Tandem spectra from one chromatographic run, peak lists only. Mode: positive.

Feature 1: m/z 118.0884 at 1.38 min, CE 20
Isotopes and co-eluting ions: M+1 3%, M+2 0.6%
mass_to_charge: [118.0949]
int: [100]

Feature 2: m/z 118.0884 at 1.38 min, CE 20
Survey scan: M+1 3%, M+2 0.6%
mass_to_charge: [118.0852]
int: [100]

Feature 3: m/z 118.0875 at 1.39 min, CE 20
mass_to_charge: [118.0883]
int: [100]

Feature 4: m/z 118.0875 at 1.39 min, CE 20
mass_to_charge: [118.0868]
int: [100]

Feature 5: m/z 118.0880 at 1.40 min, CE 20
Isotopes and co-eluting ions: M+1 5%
mass_to_charge: [118.0818, 118.0912]
int: [45, 100]

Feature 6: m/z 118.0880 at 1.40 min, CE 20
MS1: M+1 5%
mass_to_charge: [118.0932, 118.1022]
int: [100, 71]

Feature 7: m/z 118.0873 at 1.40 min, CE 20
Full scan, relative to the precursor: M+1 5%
mass_to_charge: [102.1404]
int: [100]

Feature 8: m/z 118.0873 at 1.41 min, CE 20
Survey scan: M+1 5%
mass_to_charge: [118.0827, 118.0911]
int: [47, 100]

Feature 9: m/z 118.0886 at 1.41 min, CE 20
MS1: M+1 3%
mass_to_charge: [100.0809, 103.1095, 118.0859]
int: [100, 92, 92]

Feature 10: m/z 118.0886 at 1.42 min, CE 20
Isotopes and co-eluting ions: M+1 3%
mass_to_charge: [118.0902]
int: [100]

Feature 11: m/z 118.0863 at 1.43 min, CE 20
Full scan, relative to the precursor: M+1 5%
mass_to_charge: [107.8289, 118.0840]
int: [58, 100]

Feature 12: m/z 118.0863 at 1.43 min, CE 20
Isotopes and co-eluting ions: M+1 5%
mass_to_charge: [118.0840]
int: [100]

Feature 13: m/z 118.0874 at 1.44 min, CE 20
mass_to_charge: [101.6285, 118.0866]
int: [37, 100]

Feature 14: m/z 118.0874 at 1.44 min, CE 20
mass_to_charge: [118.0895]
int: [100]

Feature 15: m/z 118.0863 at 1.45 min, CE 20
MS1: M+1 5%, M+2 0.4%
mass_to_charge: [103.5952, 107.0729, 118.0902]
int: [100, 15, 13]

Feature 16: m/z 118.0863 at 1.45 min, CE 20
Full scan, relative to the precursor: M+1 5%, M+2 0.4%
mass_to_charge: [118.0833, 118.1009]
int: [100, 95]

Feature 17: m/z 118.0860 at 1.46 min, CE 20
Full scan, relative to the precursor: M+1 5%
mass_to_charge: [102.8468, 107.0891, 118.0886]
int: [28, 23, 100]

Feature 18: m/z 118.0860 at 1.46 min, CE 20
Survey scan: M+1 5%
mass_to_charge: [118.0875, 118.0920, 118.1009]
int: [40, 100, 36]

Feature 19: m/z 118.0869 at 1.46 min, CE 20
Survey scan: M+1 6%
mass_to_charge: [100.0602, 111.2328, 115.5025, 118.0876]
int: [30, 59, 100, 29]

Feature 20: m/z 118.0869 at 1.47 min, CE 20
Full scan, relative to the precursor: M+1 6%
mass_to_charge: [118.0898]
int: [100]

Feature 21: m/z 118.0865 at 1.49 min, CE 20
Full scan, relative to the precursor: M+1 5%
mass_to_charge: [118.0915]
int: [100]

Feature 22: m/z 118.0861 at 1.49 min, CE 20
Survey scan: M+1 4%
mass_to_charge: [118.0838]
int: [100]

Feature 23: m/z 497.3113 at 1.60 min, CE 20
mass_to_charge: [105.0699, 107.0859, 109.0291, 119.0729, 123.1121, 149.1259, 167.0155, 175.0818, 183.1073, 183.1262, 199.1423, 237.1178, 312.2676, 358.2695]
int: [44, 36, 34, 91, 39, 100, 42, 31, 47, 39, 31, 67, 36, 41]

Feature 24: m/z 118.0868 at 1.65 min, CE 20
mass_to_charge: [118.0869]
int: [100]

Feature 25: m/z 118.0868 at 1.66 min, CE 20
mass_to_charge: [118.0840]
int: [100]

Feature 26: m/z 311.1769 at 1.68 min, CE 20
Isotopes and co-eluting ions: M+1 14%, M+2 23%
mass_to_charge: [105.0675, 109.0615, 109.1088, 111.0813, 119.0934, 123.0855, 123.1185, 132.0845, 133.1088, 138.9934, 147.0800, 210.1371, 237.1283, 275.1977]
int: [26, 35, 35, 26, 32, 32, 26, 100, 36, 48, 82, 61, 43, 57]

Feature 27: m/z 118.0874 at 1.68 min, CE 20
mass_to_charge: [118.0840]
int: [100]

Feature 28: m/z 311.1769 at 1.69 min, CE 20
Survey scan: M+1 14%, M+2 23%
mass_to_charge: [109.0706, 116.0599, 117.0076, 119.0870, 123.0484, 128.0687, 131.0878, 133.1039, 137.0954, 149.0356, 160.1236, 173.1297, 183.1341, 212.0587]
int: [49, 35, 42, 35, 100, 35, 35, 35, 40, 53, 81, 35, 74, 49]

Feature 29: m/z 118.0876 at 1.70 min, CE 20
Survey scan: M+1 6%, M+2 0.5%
mass_to_charge: [118.0884]
int: [100]

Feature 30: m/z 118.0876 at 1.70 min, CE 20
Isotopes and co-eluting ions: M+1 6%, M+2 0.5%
mass_to_charge: [118.0951]
int: [100]

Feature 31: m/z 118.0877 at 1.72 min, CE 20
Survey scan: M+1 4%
mass_to_charge: [118.0871]
int: [100]

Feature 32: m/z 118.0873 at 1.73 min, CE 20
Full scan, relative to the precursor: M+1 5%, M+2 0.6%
mass_to_charge: [118.0927]
int: [100]

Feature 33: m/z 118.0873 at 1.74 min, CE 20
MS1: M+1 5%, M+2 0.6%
mass_to_charge: [118.0849]
int: [100]

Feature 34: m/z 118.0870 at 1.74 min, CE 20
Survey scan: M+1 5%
mass_to_charge: [115.6480, 118.0842]
int: [97, 100]

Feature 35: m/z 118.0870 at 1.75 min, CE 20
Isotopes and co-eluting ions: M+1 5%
mass_to_charge: [118.0899]
int: [100]

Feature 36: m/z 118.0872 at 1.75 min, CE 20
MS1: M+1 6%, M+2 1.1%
mass_to_charge: [107.1102, 118.0840]
int: [51, 100]

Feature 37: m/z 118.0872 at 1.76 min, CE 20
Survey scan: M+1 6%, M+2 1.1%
mass_to_charge: [118.0819, 118.0882, 118.0971]
int: [100, 79, 77]

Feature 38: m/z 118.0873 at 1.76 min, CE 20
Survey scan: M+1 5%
mass_to_charge: [115.5533]
int: [100]

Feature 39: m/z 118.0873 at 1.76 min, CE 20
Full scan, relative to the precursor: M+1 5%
mass_to_charge: [118.0913]
int: [100]

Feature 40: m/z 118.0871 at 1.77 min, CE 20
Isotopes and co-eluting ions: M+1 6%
mass_to_charge: [101.4609]
int: [100]

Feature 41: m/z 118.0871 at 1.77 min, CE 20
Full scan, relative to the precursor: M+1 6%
mass_to_charge: [118.0894]
int: [100]

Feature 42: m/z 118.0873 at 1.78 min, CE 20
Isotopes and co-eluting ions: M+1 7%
mass_to_charge: [118.0853]
int: [100]

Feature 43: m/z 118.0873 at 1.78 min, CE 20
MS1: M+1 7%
mass_to_charge: [118.0875]
int: [100]

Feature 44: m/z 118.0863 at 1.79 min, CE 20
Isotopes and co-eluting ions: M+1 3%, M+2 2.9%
mass_to_charge: [100.6759]
int: [100]

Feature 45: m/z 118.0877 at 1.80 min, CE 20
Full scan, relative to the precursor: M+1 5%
mass_to_charge: [117.5093, 118.0866]
int: [14, 100]

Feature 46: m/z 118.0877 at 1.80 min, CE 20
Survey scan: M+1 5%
mass_to_charge: [118.0905]
int: [100]

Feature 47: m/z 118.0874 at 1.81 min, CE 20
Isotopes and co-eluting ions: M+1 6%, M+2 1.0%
mass_to_charge: [100.0435]
int: [100]

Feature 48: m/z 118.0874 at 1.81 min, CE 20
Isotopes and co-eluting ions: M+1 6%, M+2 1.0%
mass_to_charge: [118.0871]
int: [100]

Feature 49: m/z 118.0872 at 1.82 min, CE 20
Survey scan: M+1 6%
mass_to_charge: [114.0954, 118.0899]
int: [18, 100]

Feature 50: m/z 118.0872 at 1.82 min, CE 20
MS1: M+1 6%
mass_to_charge: [118.0906]
int: [100]

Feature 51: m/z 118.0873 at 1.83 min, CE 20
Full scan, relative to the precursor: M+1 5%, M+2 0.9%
mass_to_charge: [118.0909]
int: [100]

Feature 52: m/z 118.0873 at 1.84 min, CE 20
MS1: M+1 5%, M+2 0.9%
mass_to_charge: [118.0897]
int: [100]

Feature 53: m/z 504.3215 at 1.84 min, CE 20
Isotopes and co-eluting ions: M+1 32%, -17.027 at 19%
mass_to_charge: [263.0461, 265.0495, 319.1099, 320.1098, 375.1681, 376.1627, 376.1737, 431.2316, 432.2312, 433.2682, 487.2904]
int: [63, 3, 55, 11, 100, 28, 18, 49, 5, 3, 19]

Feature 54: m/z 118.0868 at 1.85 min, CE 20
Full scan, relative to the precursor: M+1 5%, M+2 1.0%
mass_to_charge: [112.7409, 113.6822, 118.0889]
int: [100, 33, 58]

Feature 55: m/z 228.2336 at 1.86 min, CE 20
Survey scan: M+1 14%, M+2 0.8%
mass_to_charge: [105.0648, 106.0749, 124.1213, 133.0948, 168.2085]
int: [42, 42, 68, 100, 38]

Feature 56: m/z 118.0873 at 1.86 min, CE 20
mass_to_charge: [118.0928]
int: [100]

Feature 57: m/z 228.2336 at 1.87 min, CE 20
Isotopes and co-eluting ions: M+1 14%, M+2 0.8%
mass_to_charge: [100.0768, 101.0599, 109.1043, 110.0944, 133.1009, 141.0522, 147.9398, 149.0164, 177.1310]
int: [100, 89, 74, 74, 67, 81, 67, 93, 67]

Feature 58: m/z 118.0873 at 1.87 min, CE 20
mass_to_charge: [118.0860]
int: [100]

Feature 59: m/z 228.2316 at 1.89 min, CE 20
mass_to_charge: [102.0886, 107.0825, 116.1060, 166.1604, 199.0673]
int: [66, 69, 100, 97, 69]

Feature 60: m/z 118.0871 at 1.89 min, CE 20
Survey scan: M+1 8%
mass_to_charge: [118.0874]
int: [100]

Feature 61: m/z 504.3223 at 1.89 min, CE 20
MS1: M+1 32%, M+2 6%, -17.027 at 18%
mass_to_charge: [263.0489, 264.0499, 319.1083, 375.0996, 375.1633, 375.1778, 376.1600, 376.1802, 377.1754, 431.2266, 431.2451, 432.2259, 432.2490, 487.3035]
int: [78, 12, 69, 10, 100, 62, 36, 18, 8, 41, 42, 17, 10, 26]

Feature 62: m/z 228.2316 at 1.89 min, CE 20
mass_to_charge: [130.0829, 137.0946, 228.2326]
int: [100, 79, 29]

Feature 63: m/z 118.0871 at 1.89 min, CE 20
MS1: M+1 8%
mass_to_charge: [107.0762, 118.0878]
int: [46, 100]

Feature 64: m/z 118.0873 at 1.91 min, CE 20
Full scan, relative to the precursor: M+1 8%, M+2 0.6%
mass_to_charge: [118.0815, 118.0910]
int: [13, 100]

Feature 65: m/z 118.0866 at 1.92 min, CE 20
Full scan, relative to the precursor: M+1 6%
mass_to_charge: [102.3100, 109.0207, 118.0849]
int: [14, 13, 100]

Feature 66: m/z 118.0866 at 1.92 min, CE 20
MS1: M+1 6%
mass_to_charge: [118.0896]
int: [100]

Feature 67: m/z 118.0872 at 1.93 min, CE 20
mass_to_charge: [118.0904]
int: [100]

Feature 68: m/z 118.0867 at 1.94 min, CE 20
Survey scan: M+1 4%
mass_to_charge: [118.0840, 118.0976]
int: [100, 44]

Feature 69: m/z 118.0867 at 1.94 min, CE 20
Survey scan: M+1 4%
mass_to_charge: [118.0862]
int: [100]

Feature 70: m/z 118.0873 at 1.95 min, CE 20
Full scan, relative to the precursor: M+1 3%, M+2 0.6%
mass_to_charge: [105.0276, 113.7491, 118.0844]
int: [14, 17, 100]

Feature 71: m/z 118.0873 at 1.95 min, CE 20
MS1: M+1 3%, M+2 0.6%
mass_to_charge: [118.0877]
int: [100]

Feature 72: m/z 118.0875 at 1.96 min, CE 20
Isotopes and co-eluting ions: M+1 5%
mass_to_charge: [103.1145, 118.0844]
int: [37, 100]

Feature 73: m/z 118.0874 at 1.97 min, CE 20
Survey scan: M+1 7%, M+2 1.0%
mass_to_charge: [106.1036, 118.0846]
int: [24, 100]

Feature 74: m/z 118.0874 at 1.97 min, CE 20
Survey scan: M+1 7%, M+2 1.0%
mass_to_charge: [118.0867]
int: [100]

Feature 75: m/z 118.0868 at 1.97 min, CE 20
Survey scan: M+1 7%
mass_to_charge: [103.8578, 103.9067]
int: [100, 60]

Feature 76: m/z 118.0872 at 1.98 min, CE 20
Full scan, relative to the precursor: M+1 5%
mass_to_charge: [118.0776]
int: [100]

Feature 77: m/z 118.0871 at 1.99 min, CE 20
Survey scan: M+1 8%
mass_to_charge: [118.0879]
int: [100]

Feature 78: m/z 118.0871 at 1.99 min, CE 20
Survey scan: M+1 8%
mass_to_charge: [118.0833]
int: [100]

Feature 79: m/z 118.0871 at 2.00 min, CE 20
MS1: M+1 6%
mass_to_charge: [118.0851]
int: [100]

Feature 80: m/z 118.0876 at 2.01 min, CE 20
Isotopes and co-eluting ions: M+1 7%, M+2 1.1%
mass_to_charge: [100.1333, 108.9960, 118.0867]
int: [77, 81, 100]

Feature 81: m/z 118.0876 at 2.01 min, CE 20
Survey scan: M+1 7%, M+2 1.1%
mass_to_charge: [111.7409, 118.0860]
int: [100, 79]

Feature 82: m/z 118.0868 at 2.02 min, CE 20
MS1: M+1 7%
mass_to_charge: [101.8423]
int: [100]

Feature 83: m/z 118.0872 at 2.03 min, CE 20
mass_to_charge: [102.5439, 110.7108, 118.0858]
int: [100, 60, 67]

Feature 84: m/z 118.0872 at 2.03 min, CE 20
mass_to_charge: [104.0359, 118.0887]
int: [100, 62]

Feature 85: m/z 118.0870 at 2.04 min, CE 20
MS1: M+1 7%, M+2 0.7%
mass_to_charge: [118.0709, 118.0867]
int: [100, 45]

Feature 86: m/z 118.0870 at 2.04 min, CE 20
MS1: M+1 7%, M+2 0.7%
mass_to_charge: [118.0858]
int: [100]

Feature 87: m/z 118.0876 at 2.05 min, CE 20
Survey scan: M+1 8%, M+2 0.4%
mass_to_charge: [109.9526, 118.0892]
int: [69, 100]

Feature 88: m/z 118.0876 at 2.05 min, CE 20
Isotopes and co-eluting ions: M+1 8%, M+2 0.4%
mass_to_charge: [118.0816]
int: [100]

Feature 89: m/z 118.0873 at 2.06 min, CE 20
mass_to_charge: [103.2361, 104.2274, 118.0865]
int: [27, 25, 100]

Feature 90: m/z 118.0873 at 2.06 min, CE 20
mass_to_charge: [118.0808]
int: [100]

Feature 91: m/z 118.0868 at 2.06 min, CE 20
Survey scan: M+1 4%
mass_to_charge: [118.0868]
int: [100]

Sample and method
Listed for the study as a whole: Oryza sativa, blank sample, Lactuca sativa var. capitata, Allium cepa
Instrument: Waters Xevo G2 Q-Tof
Run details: organism: Zea mays subsp. Mays; growth med: soil (promix and vermiculite); tissue: leaf, stem
Dataset: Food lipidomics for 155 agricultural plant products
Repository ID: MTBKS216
